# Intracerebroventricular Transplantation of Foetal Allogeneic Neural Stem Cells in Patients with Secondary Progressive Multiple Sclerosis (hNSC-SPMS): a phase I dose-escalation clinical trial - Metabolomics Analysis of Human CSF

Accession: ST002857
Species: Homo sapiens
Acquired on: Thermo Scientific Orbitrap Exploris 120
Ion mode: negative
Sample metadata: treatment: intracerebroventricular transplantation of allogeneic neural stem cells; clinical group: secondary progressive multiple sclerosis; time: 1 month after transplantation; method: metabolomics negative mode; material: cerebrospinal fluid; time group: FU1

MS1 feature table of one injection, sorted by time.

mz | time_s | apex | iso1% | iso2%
345.1554 | 110 | 2.5e5 | - | -
237.1132 | 110 | 1.9e5 | - | -
215.0331 | 110 | 1.2e5 | - | -
71.0139 | 110 | 1.1e5 | - | -
235.1008 | 110 | 9.0e4 | - | -
228.1605 | 110 | 1.1e6 | - | -
255.0878 | 110 | 5.7e5 | - | -
162.0456 | 110 | 4.0e5 | - | -
180.0561 | 110 | 3.5e5 | - | -
115.0765 | 110 | 3.1e5 | - | -
163.0253 | 110 | 2.7e5 | - | -
241.1445 | 110 | 2.3e5 | - | -
185.0819 | 110 | 1.6e5 | - | -
303.1449 | 110 | 1.4e5 | - | -
157.0690 | 110 | 1.3e5 | - | -
207.0513 | 110 | 9.8e4 | - | -
207.1027 | 110 | 9.7e4 | - | -
197.1183 | 110 | 8.9e4 | - | -
277.0753 | 110 | 8.0e4 | - | -
113.0245 | 110 | 8.0e4 | - | -
199.0976 | 110 | 6.7e4 | - | -
545.3179 | 110 | 1.5e5 | - | -
219.0878 | 110 | 9.6e4 | - | -
301.0057 | 110 | 7.2e4 | - | -
257.1758 | 110 | 6.2e4 | - | -
103.0401 | 110 | 3.3e5 | - | -
124.0404 | 110 | 7.8e4 | - | -
239.0234 | 110 | 7.2e4 | - | -
213.0256 | 111 | 1.2e6 | - | -
167.0201 | 111 | 9.9e5 | - | -
285.1344 | 111 | 7.6e5 | 18 | -
228.0409 | 111 | 4.0e5 | - | -
117.9287 | 111 | 3.0e5 | - | -
229.0381 | 111 | 2.6e5 | - | -
175.0796 | 111 | 1.6e5 | - | -
237.0441 | 111 | 1.3e5 | - | -
94.9806 | 111 | 1.2e5 | - | -
369.1742 | 111 | 7.7e4 | - | -
243.1601 | 111 | 1.3e6 | - | -
162.0561 | 111 | 8.0e5 | 11 | -
249.1530 | 111 | 2.3e5 | - | -
91.0221 | 111 | 1.8e5 | - | -
211.0612 | 111 | 1.5e5 | - | -
87.0088 | 111 | 1.4e5 | - | -
225.1244 | 111 | 1.4e5 | - | -
177.0951 | 111 | 7.5e4 | - | -
373.1868 | 111 | 7.0e4 | - | -
209.1116 | 111 | 6.2e4 | - | -
225.0076 | 111 | 2.8e5 | - | -
321.0683 | 111 | 1.3e5 | - | -
93.0013 | 111 | 1.1e5 | - | -
136.8631 | 111 | 9.2e4 | - | -
255.1602 | 111 | 8.3e4 | - | -
363.0605 | 111 | 7.9e4 | - | -
271.1188 | 111 | 7.3e4 | - | -
201.1132 | 111 | 1.6e5 | - | -
263.0597 | 111 | 1.0e5 | - | -
325.1656 | 111 | 9.5e4 | - | -
241.1080 | 111 | 8.8e4 | - | -
303.1814 | 111 | 7.9e4 | - | -
343.1249 | 111 | 7.8e4 | - | -
185.1183 | 112 | 9.8e5 | 10 | -
175.0616 | 112 | 5.6e5 | - | -
300.0435 | 112 | 2.8e5 | - | -
353.0316 | 112 | 2.3e5 | - | -
377.0217 | 112 | 1.9e5 | - | -
356.0162 | 112 | 1.2e5 | - | -
222.0666 | 112 | 1.1e5 | - | -
381.0476 | 112 | 1.1e5 | - | -
233.1035 | 112 | 1.1e5 | - | -
355.0184 | 112 | 1.1e5 | - | -
279.0482 | 112 | 9.9e4 | - | -
267.1602 | 112 | 9.7e4 | - | -
329.1094 | 112 | 8.9e4 | - | -
317.0469 | 112 | 8.4e4 | - | -
377.0761 | 112 | 8.1e4 | - | -
343.1398 | 112 | 8.0e4 | - | -
380.0505 | 112 | 7.0e4 | - | -
302.0733 | 112 | 3.3e5 | - | -
339.0028 | 112 | 2.5e5 | - | -
297.1343 | 112 | 1.6e5 | - | -
278.0506 | 112 | 1.3e5 | - | -
357.1556 | 112 | 1.2e5 | - | -
355.0286 | 112 | 9.4e4 | - | -
223.1007 | 112 | 7.5e4 | - | -
342.0007 | 112 | 7.5e4 | - | -
251.1288 | 112 | 6.4e4 | - | -
171.0275 | 112 | 6.2e4 | - | -
221.0671 | 112 | 8.6e5 | - | -
300.0982 | 112 | 8.0e5 | - | -
443.1415 | 112 | 6.1e5 | 20 | -
286.0827 | 112 | 4.5e5 | 21 | 7
201.1496 | 112 | 3.1e5 | - | -
267.0725 | 112 | 1.7e5 | - | -
211.1339 | 112 | 8.3e4 | - | -
245.0931 | 112 | 8.3e4 | - | -
641.0906 | 112 | 6.8e4 | - | -
122.0247 | 112 | 6.3e4 | - | -
149.0096 | 112 | 4.2e5 | - | -
121.0295 | 112 | 3.5e5 | - | -
317.1606 | 112 | 2.1e5 | - | -
345.0498 | 112 | 1.9e5 | 21 | -
136.8632 | 112 | 1.2e5 | - | -
367.0317 | 112 | 8.2e4 | - | -
189.0669 | 112 | 7.8e4 | - | -
223.0640 | 112 | 7.3e4 | - | -
227.1653 | 112 | 6.7e4 | - | -
276.0538 | 113 | 3.9e5 | - | -
283.1552 | 113 | 1.5e5 | - | -
482.2611 | 113 | 1.5e5 | - | -
264.1580 | 113 | 9.1e4 | - | -
277.0753 | 113 | 7.4e4 | - | -
508.1220 | 113 | 6.8e4 | - | -
340.0026 | 113 | 6.6e4 | - | -
307.1039 | 113 | 1.2e6 | 10 | -
297.0751 | 113 | 5.2e5 | - | -
262.0979 | 113 | 3.4e5 | - | -
91.0220 | 113 | 1.9e5 | - | -
310.1637 | 113 | 1.4e5 | - | -
324.1792 | 113 | 1.4e5 | - | -
141.0921 | 113 | 1.2e5 | - | -
237.1167 | 113 | 9.8e4 | - | -
327.1635 | 113 | 8.5e4 | - | -
403.2337 | 113 | 8.2e4 | - | -
207.1058 | 113 | 7.6e5 | - | -
225.0076 | 113 | 6.9e5 | - | -
129.0921 | 113 | 6.6e5 | - | -
321.0807 | 113 | 2.8e5 | - | -
338.0603 | 113 | 1.3e5 | - | -
445.1382 | 113 | 1.0e5 | - | -
661.4021 | 113 | 7.8e4 | - | -
113.0608 | 113 | 7.1e4 | - | -
208.1055 | 113 | 6.6e4 | - | -
225.1497 | 114 | 3.7e5 | - | -
253.1445 | 114 | 3.0e5 | - | -
320.1901 | 114 | 1.8e5 | - | -
507.1216 | 114 | 1.8e5 | - | -
281.0882 | 114 | 1.5e5 | - | -
209.1547 | 114 | 1.2e5 | - | -
587.3073 | 114 | 1.2e5 | - | -
270.0539 | 114 | 6.3e4 | - | -
116.9725 | 114 | 1.4e5 | - | -
155.0714 | 114 | 8.5e4 | - | -
233.0461 | 114 | 7.7e4 | - | -
275.1140 | 114 | 7.6e4 | - | -
118.0299 | 114 | 6.3e4 | - | -
199.1340 | 114 | 3.0e5 | - | -
102.9568 | 114 | 1.7e5 | - | -
387.2025 | 114 | 1.1e5 | - | -
151.0401 | 114 | 1.3e6 | - | -
243.1602 | 114 | 3.1e5 | - | -
136.0166 | 114 | 1.5e5 | - | -
267.1240 | 114 | 9.9e4 | - | -
335.0212 | 114 | 9.3e4 | - | -
263.1321 | 114 | 7.5e4 | - | -
341.1794 | 114 | 7.1e4 | - | -
360.0650 | 114 | 6.4e4 | - | -
135.0452 | 115 | 2.9e5 | - | -
194.9058 | 115 | 1.5e5 | - | -
375.2753 | 115 | 1.1e5 | - | -
209.0044 | 115 | 7.8e4 | - | -
301.0057 | 115 | 1.0e6 | - | -
279.0126 | 115 | 1.0e6 | - | -
301.0602 | 115 | 6.8e5 | - | -
182.9886 | 115 | 6.6e5 | - | -
288.0437 | 115 | 3.4e5 | - | -
373.0452 | 115 | 3.2e5 | - | -
463.1126 | 115 | 1.5e5 | - | -
283.1374 | 115 | 1.2e5 | - | -
305.1606 | 115 | 7.9e4 | - | -
317.1970 | 115 | 6.8e4 | - | -
366.1678 | 115 | 6.3e4 | - | -
389.1818 | 115 | 2.5e5 | - | -
375.0245 | 115 | 1.9e5 | - | -
298.0466 | 115 | 1.7e5 | - | -
375.1661 | 115 | 1.4e5 | - | -
357.0139 | 115 | 1.1e5 | - | -
135.0425 | 115 | 9.3e4 | - | -
113.0357 | 115 | 8.7e4 | - | -
82.9542 | 115 | 8.6e4 | - | -
329.1607 | 115 | 6.3e4 | - | -
91.0219 | 115 | 5.0e5 | - | -
120.0316 | 115 | 2.7e5 | - | -
74.9908 | 115 | 2.5e5 | - | -
281.9796 | 115 | 1.9e5 | - | -
317.0370 | 115 | 1.3e5 | - | -
93.0014 | 115 | 1.0e5 | - | -
803.1962 | 115 | 9.2e4 | 63 | -
357.0863 | 115 | 6.3e4 | - | -
150.0092 | 116 | 1.2e6 | - | -
353.0137 | 116 | 5.0e5 | - | -
212.0459 | 116 | 4.9e5 | - | -
309.1381 | 116 | 4.1e5 | - | -
283.1039 | 116 | 3.1e5 | - | -
521.1372 | 116 | 3.1e5 | 40 | 18
329.1971 | 116 | 2.5e5 | - | -
156.9908 | 116 | 2.5e5 | - | -
235.1191 | 116 | 2.2e5 | - | -
462.1157 | 116 | 2.2e5 | - | -
160.9356 | 116 | 2.1e5 | - | -
